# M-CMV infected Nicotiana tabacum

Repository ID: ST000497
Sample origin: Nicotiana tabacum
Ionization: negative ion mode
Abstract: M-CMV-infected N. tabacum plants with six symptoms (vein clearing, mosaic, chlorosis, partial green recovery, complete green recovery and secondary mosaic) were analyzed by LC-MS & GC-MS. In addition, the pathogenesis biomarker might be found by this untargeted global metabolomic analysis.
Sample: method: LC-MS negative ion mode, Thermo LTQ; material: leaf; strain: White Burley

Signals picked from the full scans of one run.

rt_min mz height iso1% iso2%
5.83 641.3 1.1e4 - -
5.83 629.2 8.9e3 31 -
5.84 641.0 1.9e4 50 -
5.84 661.8 1.0e4 - -
5.84 841.8 7.6e3 - -
5.84 403.5 9.8e4 - -
5.84 400.2 8.5e4 - -
5.84 792.6 2.0e4 - -
5.84 874.8 1.7e4 75 -
5.85 401.0 4.2e5 17 -
5.85 357.0 2.5e5 18 -
5.85 135.0 3.2e4 8 18
5.85 859.2 3.1e4 - -
5.85 90.9 2.5e4 - -
5.85 760.7 1.9e4 - -
5.85 537.6 1.0e4 - -
5.85 375.2 6.5e3 - -
5.86 715.1 1.3e4 42 -
5.86 418.6 9.2e3 - -
5.86 722.6 9.0e3 - -
5.86 794.5 8.3e3 - -
5.87 858.2 6.9e4 - -
5.87 804.5 8.0e3 - -
5.88 793.7 9.2e3 - -
5.88 506.7 7.1e3 - -
5.88 857.4 1.5e4 - -
5.88 161.0 1.1e4 - -
5.88 843.2 9.5e3 - -
5.89 562.7 1.2e4 - -
5.89 355.1 7.9e3 - -
5.90 873.7 2.2e4 - -
5.90 536.6 1.9e4 - -
5.91 446.5 6.6e4 - -
5.91 791.7 1.3e4 - -
5.92 726.7 7.0e3 53 -
5.92 570.3 6.8e3 - -
5.93 480.5 1.6e5 39 7
5.93 833.0 6.3e4 - -
5.93 542.0 3.8e4 23 8
5.94 555.7 9.0e3 - -
5.94 662.9 1.3e4 - -
5.94 864.3 7.1e3 - -
5.94 873.0 7.0e3 - -
5.95 863.6 6.9e3 - -
5.95 396.5 6.6e3 - -
5.97 866.3 1.9e4 - -
5.97 879.4 9.7e3 - -
5.98 886.4 7.3e3 - -
5.99 842.4 7.5e3 - -
5.99 560.7 6.7e4 - -
6.00 397.0 7.9e3 - -
6.01 880.1 5.3e4 - -
6.02 459.6 1.9e4 45 -
6.02 417.5 1.5e4 - -
6.02 867.4 1.1e4 - -
6.03 559.6 1.4e5 - -
6.04 881.2 2.8e4 - -
6.04 398.7 7.2e3 - -
6.05 561.7 3.2e4 - -
6.05 372.7 7.1e3 - -
6.06 519.6 3.8e4 - -
6.07 819.4 4.2e4 - -
6.08 832.2 3.3e5 44 -
6.08 807.7 7.4e3 - -
6.09 887.2 8.7e3 - -
6.09 423.6 6.8e3 44 -
6.10 831.3 6.1e4 - -
6.10 751.7 1.1e4 54 23
6.10 744.7 1.0e4 - -
6.10 846.6 7.4e3 - -
6.11 677.6 7.0e3 - -
6.12 818.3 8.3e4 - -
6.12 808.3 9.5e3 - -
6.12 407.3 6.5e3 28 -
6.12 835.3 4.2e4 - -
6.12 619.8 1.2e4 - -
6.13 750.7 1.7e4 - -
6.14 373.0 2.2e4 - -
6.14 409.6 8.7e3 30 -
6.14 566.8 8.4e3 - -
6.15 518.6 7.9e4 - -
6.15 646.8 4.3e4 - -
6.15 837.6 4.2e4 47 19
6.15 648.8 2.1e4 - -
6.15 742.7 8.8e3 - -
6.15 773.7 6.8e3 - -
6.15 621.8 1.2e4 - -
6.15 862.3 9.3e3 - -
6.16 836.3 1.1e4 - -
6.18 311.4 1.5e4 23 -
6.18 856.1 9.5e3 - -
6.18 517.6 1.7e5 - -
6.18 520.6 1.2e4 - -
6.18 166.1 9.5e3 - -
6.18 355.1 7.6e3 - -
6.18 719.7 7.5e3 - -
6.18 635.8 6.7e3 - -
6.19 834.2 9.2e4 - -
6.19 620.8 2.6e4 - -
6.19 647.8 2.1e4 - -
6.19 280.4 8.0e3 - -
6.19 664.0 7.2e3 - -
6.20 106.2 9.3e3 - -
6.21 860.2 3.6e4 52 -
6.21 801.8 2.6e4 - -
6.21 845.5 7.5e3 - -
6.21 632.8 1.1e4 - -
6.21 817.6 1.1e4 - -
6.21 282.6 9.3e3 - -
6.22 329.1 1.0e5 18 -
6.22 135.0 1.8e4 - -
6.22 776.7 7.3e3 60 -
6.23 373.0 1.6e5 19 -
6.23 820.4 4.1e4 40 -
6.23 372.0 2.3e4 - -
6.24 846.4 2.8e4 53 -
6.28 165.1 1.8e4 - -
6.30 144.9 3.8e4 - -
6.32 144.1 6.6e3 - -
6.37 92.3 1.1e4 - -
